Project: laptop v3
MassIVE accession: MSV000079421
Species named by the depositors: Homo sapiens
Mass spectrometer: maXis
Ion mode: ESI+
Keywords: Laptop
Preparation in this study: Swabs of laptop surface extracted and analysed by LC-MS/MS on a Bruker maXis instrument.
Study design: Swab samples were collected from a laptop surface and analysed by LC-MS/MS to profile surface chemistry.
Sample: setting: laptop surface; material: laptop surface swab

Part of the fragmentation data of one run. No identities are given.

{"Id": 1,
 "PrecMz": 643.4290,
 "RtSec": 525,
 "mz_values": [643.432, 233.075, 641.466, 234.079, 389.228, 333.170, 412.365, 385.238, 359.220, 411.361],
 "intensity_values": [999, 834, 250, 176, 133, 130, 130, 119, 104, 98]}

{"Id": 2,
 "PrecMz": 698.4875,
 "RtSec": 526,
 "mz_values": [698.487, 226.950, 696.837, 430.923, 415.215, 696.537, 417.227, 362.921, 385.223, 294.931],
 "intensity_values": [999, 36, 22, 22, 22, 15, 15, 14, 12, 9]}

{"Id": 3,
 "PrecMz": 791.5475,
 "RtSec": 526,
 "mz_values": [791.551, 787.566, 226.948, 789.570, 788.571, 565.444, 430.916, 501.418, 519.354, 449.301],
 "intensity_values": [999, 575, 569, 539, 280, 197, 189, 189, 189, 183]}

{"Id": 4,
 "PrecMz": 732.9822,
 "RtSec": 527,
 "mz_values": [698.991, 698.490, 699.493, 730.515, 226.952, 729.530, 730.573, 698.408, 233.073, 158.961],
 "intensity_values": [999, 962, 244, 226, 221, 221, 205, 108, 107, 103]}

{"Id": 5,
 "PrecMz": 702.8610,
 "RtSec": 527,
 "mz_values": [699.489, 698.991, 699.996, 700.497, 226.952, 158.963, 417.227, 700.988, 698.490, 445.252],
 "intensity_values": [999, 693, 346, 183, 177, 155, 118, 82, 72, 54]}

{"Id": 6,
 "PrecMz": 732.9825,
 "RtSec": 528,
 "mz_values": [698.486, 698.987, 699.489, 226.955, 729.515, 700.004, 730.520, 731.033, 430.916, 227.952],
 "intensity_values": [999, 727, 295, 162, 100, 99, 85, 84, 78, 57]}

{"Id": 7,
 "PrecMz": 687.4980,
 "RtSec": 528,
 "mz_values": [685.504, 685.440, 401.230, 687.500, 683.966, 684.496, 173.155, 115.113, 403.253, 226.955],
 "intensity_values": [999, 687, 616, 585, 388, 381, 376, 294, 240, 227]}

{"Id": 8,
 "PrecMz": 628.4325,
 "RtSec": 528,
 "mz_values": [628.437, 345.207, 317.172, 625.401, 347.223, 626.386, 625.457, 378.124, 471.714, 564.452],
 "intensity_values": [999, 389, 161, 101, 87, 81, 78, 77, 75, 75]}

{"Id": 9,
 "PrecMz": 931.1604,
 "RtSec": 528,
 "mz_values": [931.147, 929.659, 928.669, 927.659, 518.385, 927.600, 469.924, 338.210, 362.937, 459.009],
 "intensity_values": [999, 637, 276, 268, 155, 137, 133, 115, 113, 102]}

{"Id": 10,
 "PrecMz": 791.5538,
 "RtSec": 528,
 "mz_values": [791.557, 789.563, 788.563, 789.476, 226.949, 362.923, 789.820, 505.313, 430.915, 743.590],
 "intensity_values": [999, 551, 213, 187, 183, 176, 147, 130, 123, 123]}

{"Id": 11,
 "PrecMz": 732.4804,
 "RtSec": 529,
 "mz_values": [698.485, 698.993, 699.489, 226.955, 699.992, 265.959, 730.544, 698.611, 700.476, 697.963],
 "intensity_values": [999, 524, 205, 148, 138, 79, 73, 65, 60, 54]}

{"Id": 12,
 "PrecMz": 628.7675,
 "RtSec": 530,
 "mz_values": [628.770, 345.199, 347.216, 317.175, 315.161, 626.937, 301.173, 307.190, 218.926, 558.460],
 "intensity_values": [999, 225, 185, 164, 129, 124, 115, 115, 110, 107]}

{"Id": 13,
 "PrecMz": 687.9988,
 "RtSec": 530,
 "mz_values": [685.485, 685.437, 214.157, 226.948, 265.968, 685.501, 401.229, 686.435, 601.420, 387.280],
 "intensity_values": [999, 615, 464, 440, 427, 420, 415, 372, 368, 328]}

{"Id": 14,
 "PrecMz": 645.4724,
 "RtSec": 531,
 "mz_values": [645.470, 643.452, 233.070, 333.166, 361.256, 576.507, 388.225, 129.985, 391.271, 387.216],
 "intensity_values": [999, 224, 184, 141, 124, 124, 115, 112, 108, 103]}

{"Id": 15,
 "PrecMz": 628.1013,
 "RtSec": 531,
 "mz_values": [628.098, 625.484, 317.168, 625.922, 346.221, 489.292, 604.421, 315.179, 626.447, 221.156],
 "intensity_values": [999, 140, 120, 93, 82, 82, 82, 79, 79, 77]}

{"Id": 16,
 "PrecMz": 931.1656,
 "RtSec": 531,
 "mz_values": [931.158, 929.662, 928.646, 226.949, 928.722, 927.669, 362.925, 864.613, 893.605, 275.198],
 "intensity_values": [999, 665, 246, 125, 117, 101, 97, 94, 93, 83]}

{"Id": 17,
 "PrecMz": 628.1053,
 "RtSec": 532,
 "mz_values": [628.099, 347.217, 625.452, 626.488, 315.201, 625.409, 319.184, 345.198, 570.387, 613.533],
 "intensity_values": [999, 95, 84, 69, 62, 44, 44, 43, 43, 41]}

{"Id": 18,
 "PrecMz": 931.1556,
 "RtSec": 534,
 "mz_values": [931.158, 226.949, 927.695, 927.650, 928.631, 928.703, 631.432, 362.918, 589.429, 498.776],
 "intensity_values": [999, 272, 264, 237, 218, 171, 149, 135, 135, 110]}

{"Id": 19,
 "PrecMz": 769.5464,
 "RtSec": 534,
 "mz_values": [769.547, 226.951, 362.929, 767.554, 767.597, 430.905, 765.575, 566.929, 766.493, 158.964],
 "intensity_values": [999, 756, 326, 294, 158, 134, 133, 128, 120, 110]}

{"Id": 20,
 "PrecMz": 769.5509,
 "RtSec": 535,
 "mz_values": [769.542, 430.910, 767.561, 226.953, 767.598, 265.966, 362.926, 698.471, 766.574, 294.940],
 "intensity_values": [999, 342, 253, 245, 225, 184, 158, 154, 144, 137]}

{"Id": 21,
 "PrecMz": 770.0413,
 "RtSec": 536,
 "mz_values": [770.037, 158.960, 487.318, 767.656, 226.952, 698.504, 489.286, 461.280, 515.336, 767.415],
 "intensity_values": [999, 883, 574, 541, 508, 384, 334, 326, 305, 285]}

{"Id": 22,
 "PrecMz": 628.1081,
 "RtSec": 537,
 "mz_values": [628.100, 211.089, 625.462, 603.978, 626.448, 343.228, 343.186, 315.151, 610.018, 226.959],
 "intensity_values": [999, 90, 85, 78, 78, 75, 71, 62, 62, 61]}

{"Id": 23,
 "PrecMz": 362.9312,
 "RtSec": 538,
 "mz_values": [226.953, 158.965, 265.142, 361.226, 163.105, 209.103, 92.067, 200.147, 252.115, 243.018],
 "intensity_values": [999, 875, 600, 457, 405, 346, 333, 313, 313, 307]}

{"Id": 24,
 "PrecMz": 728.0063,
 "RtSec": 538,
 "mz_values": [728.011, 262.254, 725.500, 698.483, 708.576, 280.271, 686.441, 685.443, 226.946, 590.420],
 "intensity_values": [999, 332, 254, 225, 222, 220, 220, 215, 181, 172]}

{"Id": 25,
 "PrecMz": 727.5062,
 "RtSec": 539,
 "mz_values": [727.508, 226.951, 685.425, 262.255, 725.511, 698.480, 447.274, 546.512, 547.537, 313.192],
 "intensity_values": [999, 60, 57, 56, 49, 49, 47, 44, 43, 42]}

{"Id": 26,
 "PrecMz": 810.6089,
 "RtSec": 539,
 "mz_values": [810.605, 226.954, 265.960, 808.557, 401.949, 158.958, 129.983, 469.932, 524.260, 261.161],
 "intensity_values": [999, 402, 355, 280, 245, 216, 188, 176, 146, 143]}

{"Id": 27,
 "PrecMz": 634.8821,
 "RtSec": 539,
 "mz_values": [226.953, 158.965, 265.962, 430.908, 631.498, 632.922, 365.139, 632.454, 632.792, 362.926],
 "intensity_values": [999, 274, 252, 250, 226, 172, 169, 161, 143, 141]}

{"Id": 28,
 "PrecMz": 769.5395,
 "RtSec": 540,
 "mz_values": [769.532, 226.952, 362.924, 566.881, 430.912, 498.906, 485.281, 158.962, 767.574, 765.589],
 "intensity_values": [999, 644, 353, 314, 294, 245, 209, 190, 184, 150]}

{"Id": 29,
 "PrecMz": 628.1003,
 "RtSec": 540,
 "mz_values": [628.101, 317.178, 217.079, 625.445, 345.206, 226.945, 576.639, 544.599, 281.134, 233.072],
 "intensity_values": [999, 102, 99, 96, 88, 76, 76, 68, 67, 64]}

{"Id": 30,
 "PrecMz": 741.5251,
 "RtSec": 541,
 "mz_values": [741.531, 485.286, 226.948, 265.961, 304.979, 739.019, 401.932, 469.926, 739.603, 158.964],
 "intensity_values": [999, 515, 444, 414, 261, 259, 256, 197, 188, 169]}

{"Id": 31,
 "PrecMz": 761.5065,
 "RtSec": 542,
 "mz_values": [727.508, 728.010, 728.512, 729.018, 759.572, 757.499, 758.558, 729.513, 759.509, 757.578],
 "intensity_values": [999, 721, 316, 200, 179, 138, 127, 118, 115, 107]}

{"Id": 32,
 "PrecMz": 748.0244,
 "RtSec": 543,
 "mz_values": [748.025, 745.172, 745.517, 226.953, 744.841, 744.527, 746.172, 745.853, 304.991, 710.396],
 "intensity_values": [999, 262, 258, 226, 137, 127, 110, 102, 94, 73]}

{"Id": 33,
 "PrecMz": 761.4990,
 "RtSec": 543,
 "mz_values": [727.508, 728.011, 728.509, 729.015, 759.562, 226.955, 757.566, 265.955, 759.645, 758.519],
 "intensity_values": [999, 599, 472, 275, 219, 151, 147, 121, 114, 102]}

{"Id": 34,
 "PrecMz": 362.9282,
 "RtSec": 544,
 "mz_values": [158.964, 226.952, 360.250, 100.966, 167.105, 169.127, 347.187, 357.105, 333.378, 361.226],
 "intensity_values": [999, 621, 308, 278, 278, 268, 229, 229, 219, 219]}

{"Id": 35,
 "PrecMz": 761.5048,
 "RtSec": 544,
 "mz_values": [727.506, 728.010, 728.513, 729.022, 226.951, 758.530, 759.540, 759.580, 729.510, 728.115],
 "intensity_values": [999, 732, 278, 160, 101, 97, 96, 73, 67, 65]}

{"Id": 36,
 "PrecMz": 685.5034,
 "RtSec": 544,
 "mz_values": [401.229, 685.503, 402.235, 429.267, 399.217, 403.243, 432.275, 158.964, 391.854, 405.239],
 "intensity_values": [999, 439, 303, 137, 128, 97, 79, 74, 72, 66]}

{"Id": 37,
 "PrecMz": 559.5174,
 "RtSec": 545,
 "mz_values": [559.514, 234.118, 263.167, 158.967, 233.145, 129.983, 150.018, 357.151, 529.285, 556.450],
 "intensity_values": [999, 207, 207, 129, 119, 114, 111, 111, 111, 106]}

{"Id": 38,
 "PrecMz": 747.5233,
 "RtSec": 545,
 "mz_values": [747.525, 745.522, 744.553, 226.947, 743.528, 744.033, 711.357, 745.844, 745.193, 709.388],
 "intensity_values": [999, 426, 343, 231, 229, 197, 191, 191, 183, 154]}

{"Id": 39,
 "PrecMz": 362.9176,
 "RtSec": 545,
 "mz_values": [226.951, 158.962, 243.112, 361.269, 105.033, 315.713, 323.716, 159.170, 161.023, 329.217],
 "intensity_values": [999, 368, 340, 291, 254, 241, 227, 213, 213, 200]}

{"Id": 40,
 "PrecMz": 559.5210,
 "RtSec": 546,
 "mz_values": [559.516, 335.186, 217.015, 165.130, 281.314, 234.121, 129.990, 365.139, 161.014, 217.076],
 "intensity_values": [999, 154, 151, 143, 143, 135, 124, 122, 111, 108]}

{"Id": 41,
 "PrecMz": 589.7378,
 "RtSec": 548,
 "mz_values": [589.741, 313.273, 587.541, 275.156, 208.164, 587.421, 587.474, 253.133, 519.440, 226.957],
 "intensity_values": [999, 258, 243, 207, 204, 190, 185, 148, 148, 145]}

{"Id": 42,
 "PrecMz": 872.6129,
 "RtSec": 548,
 "mz_values": [872.611, 226.950, 265.960, 362.926, 869.594, 870.590, 869.650, 634.883, 430.912, 871.093],
 "intensity_values": [999, 233, 219, 181, 181, 153, 146, 145, 138, 121]}

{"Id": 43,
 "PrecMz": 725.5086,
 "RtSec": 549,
 "mz_values": [725.506, 226.944, 723.588, 722.827, 721.572, 706.150, 722.576, 129.988, 723.531, 722.520],
 "intensity_values": [999, 258, 251, 221, 213, 202, 191, 183, 178, 155]}

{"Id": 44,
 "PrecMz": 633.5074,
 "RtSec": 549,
 "mz_values": [226.951, 630.473, 631.502, 317.178, 318.173, 129.984, 158.963, 265.968, 160.977, 631.976],
 "intensity_values": [999, 255, 207, 200, 198, 170, 142, 131, 126, 126]}

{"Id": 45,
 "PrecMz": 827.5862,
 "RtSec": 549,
 "mz_values": [825.575, 825.643, 362.935, 226.952, 265.968, 826.077, 728.008, 823.574, 585.963, 235.134],
 "intensity_values": [999, 999, 788, 736, 736, 601, 518, 488, 481, 473]}

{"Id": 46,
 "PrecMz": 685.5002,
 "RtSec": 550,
 "mz_values": [401.228, 402.235, 685.500, 158.965, 377.232, 683.498, 403.249, 628.104, 431.278, 659.937],
 "intensity_values": [999, 423, 238, 97, 92, 80, 73, 70, 65, 59]}

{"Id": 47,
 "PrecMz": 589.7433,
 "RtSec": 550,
 "mz_values": [589.740, 587.553, 587.418, 587.510, 327.375, 106.042, 217.108, 197.967, 276.959, 584.554],
 "intensity_values": [999, 239, 158, 137, 125, 122, 118, 116, 103, 103]}

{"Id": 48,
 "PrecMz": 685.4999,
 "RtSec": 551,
 "mz_values": [401.229, 402.233, 685.499, 226.952, 377.229, 683.424, 304.970, 197.978, 403.235, 682.467],
 "intensity_values": [999, 416, 404, 96, 83, 63, 51, 51, 48, 46]}

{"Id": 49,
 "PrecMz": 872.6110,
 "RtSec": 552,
 "mz_values": [872.611, 430.910, 869.659, 226.951, 265.962, 362.926, 870.668, 870.630, 401.932, 498.898],
 "intensity_values": [999, 249, 226, 193, 165, 132, 131, 123, 112, 94]}

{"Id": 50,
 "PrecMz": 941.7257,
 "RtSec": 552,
 "mz_values": [226.953, 941.715, 158.963, 265.962, 430.909, 294.941, 939.710, 129.987, 873.614, 873.111],
 "intensity_values": [999, 918, 567, 561, 435, 427, 384, 255, 236, 227]}

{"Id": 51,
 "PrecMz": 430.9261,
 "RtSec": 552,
 "mz_values": [226.950, 158.964, 311.297, 429.314, 226.875, 159.971, 277.107, 365.180, 241.043, 229.166],
 "intensity_values": [999, 666, 210, 190, 126, 123, 123, 123, 118, 112]}

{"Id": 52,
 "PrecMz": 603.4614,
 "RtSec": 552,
 "mz_values": [347.217, 265.964, 129.987, 226.952, 319.188, 158.964, 348.223, 601.530, 227.952, 320.201],
 "intensity_values": [999, 538, 363, 346, 346, 274, 270, 218, 211, 211]}

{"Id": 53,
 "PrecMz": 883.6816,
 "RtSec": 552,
 "mz_values": [883.671, 226.950, 881.108, 881.608, 615.938, 604.489, 878.961, 517.362, 362.920, 879.662],
 "intensity_values": [999, 320, 301, 266, 238, 225, 225, 222, 209, 209]}

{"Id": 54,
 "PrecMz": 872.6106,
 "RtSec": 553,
 "mz_values": [872.617, 226.950, 430.916, 265.962, 869.647, 362.929, 129.987, 401.935, 566.887, 233.105],
 "intensity_values": [999, 287, 182, 140, 132, 125, 122, 121, 104, 82]}

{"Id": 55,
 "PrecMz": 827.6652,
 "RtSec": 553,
 "mz_values": [226.956, 545.360, 469.927, 529.372, 362.942, 265.961, 756.414, 759.559, 163.074, 367.167],
 "intensity_values": [999, 999, 754, 736, 599, 572, 554, 545, 527, 527]}

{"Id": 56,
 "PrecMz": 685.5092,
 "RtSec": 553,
 "mz_values": [401.229, 226.949, 226.986, 275.109, 401.270, 473.937, 233.908, 265.957, 676.607, 682.927],
 "intensity_values": [999, 816, 307, 280, 264, 264, 260, 252, 249, 245]}

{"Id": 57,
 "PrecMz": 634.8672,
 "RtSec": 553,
 "mz_values": [226.952, 158.964, 430.911, 632.493, 631.504, 631.437, 355.289, 265.961, 50.941, 295.961],
 "intensity_values": [999, 405, 248, 208, 159, 150, 148, 132, 99, 99]}

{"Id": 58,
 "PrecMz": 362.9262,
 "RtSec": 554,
 "mz_values": [158.964, 226.951, 243.100, 159.002, 347.180, 361.211, 228.957, 235.946, 319.227, 130.999],
 "intensity_values": [999, 492, 372, 316, 274, 274, 242, 237, 228, 223]}

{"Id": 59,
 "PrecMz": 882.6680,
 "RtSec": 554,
 "mz_values": [882.671, 129.984, 201.087, 630.391, 265.964, 629.391, 226.953, 443.952, 597.381, 692.657],
 "intensity_values": [999, 403, 396, 305, 301, 294, 247, 229, 218, 214]}

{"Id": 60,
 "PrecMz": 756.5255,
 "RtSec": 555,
 "mz_values": [756.534, 728.013, 294.947, 753.583, 687.500, 754.543, 689.518, 471.309, 441.283, 754.826],
 "intensity_values": [999, 237, 176, 159, 155, 140, 122, 113, 111, 111]}

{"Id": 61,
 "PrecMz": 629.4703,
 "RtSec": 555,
 "mz_values": [317.171, 626.516, 347.223, 315.156, 627.458, 348.223, 375.245, 626.483, 385.125, 620.077],
 "intensity_values": [999, 593, 552, 417, 377, 366, 336, 316, 276, 276]}

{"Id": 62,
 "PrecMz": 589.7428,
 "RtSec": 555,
 "mz_values": [589.743, 587.467, 261.149, 587.552, 275.163, 216.921, 304.977, 290.201, 305.185, 331.218],
 "intensity_values": [999, 443, 233, 183, 150, 140, 129, 113, 113, 111]}

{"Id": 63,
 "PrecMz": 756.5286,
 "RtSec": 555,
 "mz_values": [756.531, 754.531, 727.505, 226.952, 158.964, 470.282, 725.521, 752.835, 726.518, 317.170],
 "intensity_values": [999, 178, 124, 95, 82, 76, 72, 66, 65, 62]}

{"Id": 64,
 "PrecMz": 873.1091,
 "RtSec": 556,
 "mz_values": [873.116, 226.953, 869.658, 870.669, 498.903, 265.962, 362.925, 469.927, 605.898, 430.913],
 "intensity_values": [999, 275, 176, 159, 155, 136, 136, 129, 110, 106]}

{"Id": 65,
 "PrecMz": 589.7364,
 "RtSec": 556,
 "mz_values": [589.738, 587.456, 261.154, 304.197, 587.544, 261.132, 587.624, 226.952, 536.886, 112.940],
 "intensity_values": [999, 301, 267, 166, 164, 147, 135, 128, 120, 118]}

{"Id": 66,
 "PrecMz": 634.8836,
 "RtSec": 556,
 "mz_values": [226.952, 362.922, 158.961, 631.499, 632.478, 590.088, 447.978, 530.364, 632.517, 226.994],
 "intensity_values": [999, 397, 198, 147, 143, 126, 124, 124, 118, 102]}

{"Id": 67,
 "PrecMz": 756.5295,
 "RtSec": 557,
 "mz_values": [756.529, 226.952, 265.961, 754.523, 158.963, 754.581, 754.176, 501.269, 239.977, 486.912],
 "intensity_values": [999, 80, 54, 50, 49, 44, 42, 36, 32, 32]}

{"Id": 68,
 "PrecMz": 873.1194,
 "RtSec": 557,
 "mz_values": [873.112, 226.953, 869.645, 362.927, 430.913, 870.672, 469.920, 537.938, 566.892, 842.613],
 "intensity_values": [999, 462, 290, 234, 198, 143, 127, 114, 114, 112]}

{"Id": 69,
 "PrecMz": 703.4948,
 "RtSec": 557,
 "mz_values": [703.499, 226.952, 430.917, 362.929, 158.963, 498.901, 294.940, 701.553, 701.508, 421.249],
 "intensity_values": [999, 881, 337, 329, 268, 236, 193, 191, 179, 152]}

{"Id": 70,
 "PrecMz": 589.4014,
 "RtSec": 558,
 "mz_values": [589.409, 587.468, 587.550, 275.156, 519.436, 78.983, 145.117, 265.961, 226.957, 301.000],
 "intensity_values": [999, 278, 122, 114, 100, 96, 94, 94, 90, 90]}

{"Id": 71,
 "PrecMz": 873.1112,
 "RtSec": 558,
 "mz_values": [873.112, 226.953, 869.654, 158.967, 430.914, 537.886, 870.658, 401.939, 265.962, 469.925],
 "intensity_values": [999, 248, 218, 154, 142, 142, 118, 110, 94, 93]}

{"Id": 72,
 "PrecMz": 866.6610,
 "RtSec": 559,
 "mz_values": [866.668, 226.954, 865.089, 865.130, 294.933, 362.932, 615.438, 139.876, 266.000, 158.972],
 "intensity_values": [999, 503, 203, 192, 180, 165, 165, 144, 140, 129]}

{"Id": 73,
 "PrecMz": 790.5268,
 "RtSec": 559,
 "mz_values": [756.527, 757.028, 226.953, 788.563, 757.532, 430.901, 758.542, 788.585, 409.146, 790.538],
 "intensity_values": [999, 934, 519, 429, 356, 302, 254, 251, 181, 181]}

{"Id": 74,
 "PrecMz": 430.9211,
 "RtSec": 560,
 "mz_values": [226.951, 158.964, 329.186, 227.959, 265.993, 287.102, 429.267, 429.318, 311.297, 365.132],
 "intensity_values": [999, 832, 139, 136, 133, 128, 125, 122, 119, 116]}

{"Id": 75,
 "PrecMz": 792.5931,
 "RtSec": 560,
 "mz_values": [792.589, 756.524, 757.025, 757.525, 758.020, 226.951, 759.015, 482.308, 485.274, 758.530],
 "intensity_values": [999, 798, 759, 621, 335, 310, 192, 179, 179, 160]}

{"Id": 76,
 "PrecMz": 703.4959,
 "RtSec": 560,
 "mz_values": [703.496, 226.949, 362.925, 430.917, 158.964, 365.141, 607.398, 266.970, 701.505, 700.463],
 "intensity_values": [999, 673, 318, 182, 181, 147, 104, 99, 97, 95]}

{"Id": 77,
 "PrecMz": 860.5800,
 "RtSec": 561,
 "mz_values": [792.593, 793.595, 858.682, 226.949, 857.664, 794.586, 858.646, 158.961, 815.613, 858.622],
 "intensity_values": [999, 236, 129, 119, 116, 72, 62, 53, 50, 48]}

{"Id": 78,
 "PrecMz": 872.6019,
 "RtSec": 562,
 "mz_values": [872.609, 226.952, 430.907, 870.643, 837.085, 843.102, 469.933, 566.884, 362.927, 869.643],
 "intensity_values": [999, 375, 147, 137, 114, 112, 111, 102, 101, 101]}

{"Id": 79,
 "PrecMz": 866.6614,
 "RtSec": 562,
 "mz_values": [866.668, 226.953, 865.155, 362.921, 835.583, 831.623, 795.614, 561.323, 311.034, 197.973],
 "intensity_values": [999, 293, 223, 194, 186, 179, 167, 160, 155, 143]}

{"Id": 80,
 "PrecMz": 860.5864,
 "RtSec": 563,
 "mz_values": [792.593, 793.599, 794.602, 858.661, 857.680, 226.953, 469.931, 814.562, 335.185, 510.317],
 "intensity_values": [999, 589, 217, 126, 120, 85, 85, 76, 75, 67]}

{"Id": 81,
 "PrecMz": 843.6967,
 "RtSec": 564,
 "mz_values": [433.344, 434.344, 158.965, 226.958, 840.659, 756.520, 265.960, 432.930, 757.036, 469.920],
 "intensity_values": [999, 533, 383, 344, 344, 318, 215, 200, 186, 178]}

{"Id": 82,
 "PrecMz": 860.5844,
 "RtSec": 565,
 "mz_values": [792.596, 226.953, 793.596, 857.669, 158.967, 211.098, 718.508, 411.361, 794.603, 447.908],
 "intensity_values": [999, 541, 508, 322, 294, 283, 265, 258, 258, 229]}

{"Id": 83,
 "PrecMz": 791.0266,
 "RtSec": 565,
 "mz_values": [757.033, 756.529, 757.530, 758.038, 226.955, 158.962, 761.060, 265.968, 759.034, 447.905],
 "intensity_values": [999, 962, 492, 246, 126, 104, 99, 84, 69, 61]}

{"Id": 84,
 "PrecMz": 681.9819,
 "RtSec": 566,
 "mz_values": [681.990, 158.962, 678.528, 679.638, 337.110, 678.796, 265.962, 401.227, 401.924, 123.121],
 "intensity_values": [999, 357, 335, 321, 303, 274, 255, 233, 219, 215]}

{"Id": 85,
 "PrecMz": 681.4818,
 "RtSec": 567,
 "mz_values": [681.472, 679.471, 226.955, 677.798, 365.137, 158.966, 679.509, 613.492, 366.138, 337.110],
 "intensity_values": [999, 469, 460, 250, 240, 224, 205, 178, 175, 172]}

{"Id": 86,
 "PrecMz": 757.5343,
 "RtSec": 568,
 "mz_values": [757.531, 226.950, 756.013, 755.915, 158.962, 755.531, 755.587, 362.934, 754.583, 746.297],
 "intensity_values": [999, 90, 46, 43, 42, 39, 37, 34, 31, 29]}

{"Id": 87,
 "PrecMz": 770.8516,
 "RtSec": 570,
 "mz_values": [226.951, 430.915, 498.897, 362.924, 262.254, 590.547, 294.943, 158.966, 752.589, 767.540],
 "intensity_values": [999, 461, 284, 275, 271, 208, 158, 148, 142, 140]}

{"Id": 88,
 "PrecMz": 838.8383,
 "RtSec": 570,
 "mz_values": [226.951, 362.928, 430.914, 158.966, 184.885, 294.938, 663.369, 253.880, 109.868, 402.226],
 "intensity_values": [999, 516, 428, 386, 166, 131, 97, 93, 87, 87]}

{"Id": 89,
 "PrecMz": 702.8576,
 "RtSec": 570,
 "mz_values": [226.953, 362.927, 430.913, 158.967, 498.902, 197.970, 294.941, 228.954, 566.887, 504.874],
 "intensity_values": [999, 324, 251, 233, 115, 78, 68, 57, 57, 55]}

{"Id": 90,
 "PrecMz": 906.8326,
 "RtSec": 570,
 "mz_values": [226.953, 430.917, 158.965, 362.924, 294.942, 566.887, 873.131, 129.985, 265.966, 362.967],
 "intensity_values": [999, 595, 381, 371, 351, 204, 159, 151, 147, 143]}

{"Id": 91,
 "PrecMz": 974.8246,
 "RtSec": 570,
 "mz_values": [226.951, 430.916, 362.925, 265.965, 158.964, 498.905, 362.963, 294.933, 971.614, 793.596],
 "intensity_values": [999, 344, 222, 196, 156, 130, 118, 101, 82, 76]}

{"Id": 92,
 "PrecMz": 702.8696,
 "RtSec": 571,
 "mz_values": [226.952, 158.965, 362.930, 197.966, 227.958, 430.916, 401.218, 60.036, 294.924, 677.821],
 "intensity_values": [999, 488, 300, 154, 142, 140, 138, 118, 109, 109]}

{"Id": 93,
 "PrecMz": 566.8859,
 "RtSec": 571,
 "mz_values": [226.952, 158.966, 282.285, 310.309, 362.937, 564.928, 301.203, 506.389, 93.092, 227.950],
 "intensity_values": [999, 506, 261, 180, 148, 109, 106, 104, 102, 102]}

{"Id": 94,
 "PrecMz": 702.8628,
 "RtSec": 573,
 "mz_values": [226.950, 158.964, 362.925, 90.976, 365.133, 430.909, 265.961, 417.280, 617.711, 402.236],
 "intensity_values": [999, 400, 193, 77, 72, 60, 58, 54, 54, 53]}

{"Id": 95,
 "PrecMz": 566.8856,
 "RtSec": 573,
 "mz_values": [226.950, 158.964, 362.926, 430.901, 58.899, 109.924, 160.974, 386.151, 437.194, 90.979],
 "intensity_values": [999, 730, 180, 114, 112, 112, 110, 110, 103, 99]}

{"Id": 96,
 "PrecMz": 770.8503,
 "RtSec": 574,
 "mz_values": [226.952, 362.927, 430.915, 498.902, 158.964, 294.940, 566.890, 634.883, 431.916, 265.972],
 "intensity_values": [999, 500, 222, 138, 122, 104, 96, 82, 79, 67]}

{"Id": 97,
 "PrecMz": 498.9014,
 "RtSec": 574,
 "mz_values": [158.961, 226.950, 255.241, 142.939, 313.083, 255.070, 159.967, 228.953, 292.928, 160.968],
 "intensity_values": [999, 937, 164, 161, 152, 150, 141, 138, 130, 127]}

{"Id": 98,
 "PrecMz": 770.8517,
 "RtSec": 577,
 "mz_values": [226.952, 158.966, 362.927, 294.941, 430.912, 498.900, 227.954, 366.896],
 "intensity_values": [999, 369, 159, 81, 75, 52, 52, 34]}

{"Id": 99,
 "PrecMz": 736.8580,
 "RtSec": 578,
 "mz_values": [226.953, 362.925, 430.914, 158.963, 498.898, 702.870, 566.889, 634.873, 227.952, 401.943],
 "intensity_values": [999, 646, 526, 397, 211, 204, 105, 78, 72, 67]}

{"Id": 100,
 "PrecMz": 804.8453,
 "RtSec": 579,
 "mz_values": [226.951, 430.914, 362.927, 158.964, 702.859, 566.891, 294.940, 498.898, 634.870, 227.952],
 "intensity_values": [999, 539, 522, 379, 259, 195, 129, 120, 113, 111]}

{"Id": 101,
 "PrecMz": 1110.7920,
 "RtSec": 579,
 "mz_values": [226.951, 430.915, 566.881, 362.926, 702.866, 770.851, 634.868, 974.815, 498.902, 838.838],
 "intensity_values": [999, 466, 385, 381, 380, 348, 296, 221, 213, 194]}

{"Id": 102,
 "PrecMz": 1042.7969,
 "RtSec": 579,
 "mz_values": [226.951, 430.913, 362.924, 498.898, 702.861, 770.843, 838.832, 566.887, 634.871, 906.834],
 "intensity_values": [999, 820, 699, 646, 455, 418, 357, 343, 257, 237]}

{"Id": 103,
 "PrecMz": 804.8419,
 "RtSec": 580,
 "mz_values": [226.951, 430.913, 362.925, 498.901, 294.933, 702.862, 158.959, 634.880, 363.925, 566.896],
 "intensity_values": [999, 471, 377, 209, 160, 157, 132, 127, 112, 100]}

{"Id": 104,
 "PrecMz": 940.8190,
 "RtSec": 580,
 "mz_values": [226.949, 430.915, 566.884, 634.872, 838.830, 498.903, 362.927, 702.864, 770.851, 158.962],
 "intensity_values": [999, 341, 273, 198, 185, 165, 160, 140, 107, 91]}

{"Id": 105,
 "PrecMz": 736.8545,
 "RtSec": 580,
 "mz_values": [226.949, 430.916, 362.927, 158.965, 498.907, 363.921, 227.954, 634.870, 706.176, 294.929],
 "intensity_values": [999, 604, 312, 250, 220, 217, 185, 175, 150, 145]}

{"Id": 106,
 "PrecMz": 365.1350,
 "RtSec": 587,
 "mz_values": [365.135, 279.865, 312.379, 104.038, 201.883, 184.895, 149.981, 290.828, 242.927, 279.167],
 "intensity_values": [999, 154, 130, 116, 106, 104, 97, 95, 93, 91]}

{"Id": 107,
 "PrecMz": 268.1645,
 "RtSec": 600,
 "mz_values": [249.149, 105.036, 210.117, 251.847, 95.938, 212.881, 226.903, 130.981, 167.103, 207.978],
 "intensity_values": [999, 911, 911, 911, 894, 841, 841, 789, 771, 771]}
